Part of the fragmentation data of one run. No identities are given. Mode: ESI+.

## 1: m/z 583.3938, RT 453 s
strong (>30%): 583.391
medium (5-30%): 455.990 529.454 323.119 195.099 143.027 393.968 211.094 507.204 351.962

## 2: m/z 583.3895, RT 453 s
strong (>30%): 558.025 262.132 389.273 249.906 263.157 362.164 447.300 489.063 155.095 458.278

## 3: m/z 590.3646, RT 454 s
strong (>30%): 590.363 530.346 234.146
medium (5-30%): 531.239 478.250 262.146 532.245 177.086 533.255 531.338

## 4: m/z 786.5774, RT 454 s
strong (>30%): 184.074
medium (5-30%): 97.097 107.049 298.247 421.352 260.231 426.375 151.147 353.193 112.074

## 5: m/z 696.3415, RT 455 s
strong (>30%): 659.283 581.238
medium (5-30%): 637.302 525.174 582.244 638.310 337.020
weak (<5%): 393.085 660.276

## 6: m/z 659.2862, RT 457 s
strong (>30%): 659.286
medium (5-30%): 583.244
weak (<5%): 261.220 135.073 554.232 445.490 250.117 657.434 211.106 539.190

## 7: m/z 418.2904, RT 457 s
strong (>30%): 418.294 306.166
medium (5-30%): 195.065 109.063 252.123 177.163 155.069 137.061 305.165 391.330

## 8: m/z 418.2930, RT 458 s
strong (>30%): 418.294 306.171
medium (5-30%): 313.251 319.304 185.131 347.236 283.260 304.150 275.068 306.132

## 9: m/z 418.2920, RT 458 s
strong (>30%): 418.289
medium (5-30%): 307.176 306.163 159.112
weak (<5%): 295.004 416.298 360.216 385.741 340.261 188.028

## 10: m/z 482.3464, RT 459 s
strong (>30%): 236.129 190.120
medium (5-30%): 173.094 163.111 218.119 181.119 254.145 162.126 346.232 124.081

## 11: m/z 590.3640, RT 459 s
strong (>30%): 590.365 530.341 280.154
medium (5-30%): 262.145 533.262 531.355 534.275 244.134 115.077 588.350

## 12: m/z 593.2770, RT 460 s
strong (>30%): 593.278
medium (5-30%): 590.367 533.258 591.368 530.335 262.143 418.216 534.267 530.373 169.100

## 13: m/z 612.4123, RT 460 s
strong (>30%): 612.418
medium (5-30%): 610.286 389.245 355.208 340.230 295.082 609.280 97.065 447.287 568.300

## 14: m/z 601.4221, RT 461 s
strong (>30%): 447.299 175.134 239.090 389.243 409.266 505.329 117.091 271.155 361.205
medium (5-30%): 563.372

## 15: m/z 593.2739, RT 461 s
strong (>30%): 593.276 533.256
medium (5-30%): 530.337 590.372 591.359 535.265 99.080 280.149 157.116 216.144

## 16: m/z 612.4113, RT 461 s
strong (>30%): 612.411
medium (5-30%): 283.268
weak (<5%): 117.090 331.208 311.189 492.350 179.110 239.176 397.152 445.282

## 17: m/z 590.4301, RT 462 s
strong (>30%): 175.133 233.176 277.188 531.349 215.159 411.369 299.092 262.144 192.187 234.143

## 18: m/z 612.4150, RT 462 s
strong (>30%): 612.415
medium (5-30%): 505.340
weak (<5%): 609.269 592.265 234.171 390.245 311.266 301.175 117.096 147.087

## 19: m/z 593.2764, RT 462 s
strong (>30%): 593.274 591.358 530.346
medium (5-30%): 590.368 531.343 533.260 217.111 418.214 534.270 505.232

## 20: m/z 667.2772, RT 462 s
strong (>30%): 580.269 622.030 667.280 575.229
medium (5-30%): 623.036 369.189 181.022 581.272 607.258 493.221

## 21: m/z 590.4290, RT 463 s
strong (>30%): 530.339 281.137 117.092 115.077 479.220 588.343 534.261 533.254 101.097 528.324

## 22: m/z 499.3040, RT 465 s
strong (>30%): 499.304
medium (5-30%): 335.220
weak (<5%): 333.212 387.226 336.210 178.119 152.105 268.169 167.007 299.200

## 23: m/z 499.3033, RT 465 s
strong (>30%): 499.303
medium (5-30%): 335.222
weak (<5%): 209.053 221.081 442.278 496.332 411.353 105.065 234.112 191.163

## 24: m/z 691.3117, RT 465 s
strong (>30%): 691.319
medium (5-30%): 629.417 326.219 173.135 689.435 181.092 306.169
weak (<5%): 635.242 236.832 553.011

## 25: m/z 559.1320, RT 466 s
strong (>30%): 559.134
medium (5-30%): 299.067 225.055 228.033 515.313 174.082 261.119 355.057 357.060 377.110

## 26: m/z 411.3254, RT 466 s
strong (>30%): 173.096 191.106
medium (5-30%): 192.109 175.113 174.099 393.310 411.322 215.147 227.143 145.097

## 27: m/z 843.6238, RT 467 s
strong (>30%): 433.309 434.312
medium (5-30%): 435.271 451.320 435.310
weak (<5%): 436.280

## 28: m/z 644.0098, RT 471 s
strong (>30%): 641.931 641.432 642.433
medium (5-30%): 644.008 137.006 221.095 343.179 155.020 338.306 167.109

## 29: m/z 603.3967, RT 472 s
strong (>30%): 603.390 543.369
medium (5-30%): 491.279 306.201 264.154 223.138 544.374 409.267 326.213 148.096

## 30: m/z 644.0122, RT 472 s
strong (>30%): 641.937 641.433 642.435
medium (5-30%): 644.007 294.174
weak (<5%): 394.334 580.476 207.098 451.290 233.236

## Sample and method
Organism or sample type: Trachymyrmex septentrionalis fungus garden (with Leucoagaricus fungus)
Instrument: maXis
This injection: health: healthy; extract: dichloromethane-methanol 2:1; material: fungus garden; latitude and longitude as deposited: 30.34 N, 84.25 W; method: UPLC C18 reversed phase, maXis Q-TOF, ESI positive; setting: Florida (colony collection site)
Study: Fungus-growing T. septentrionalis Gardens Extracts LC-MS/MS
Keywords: Trachymyrmex septentrionalis
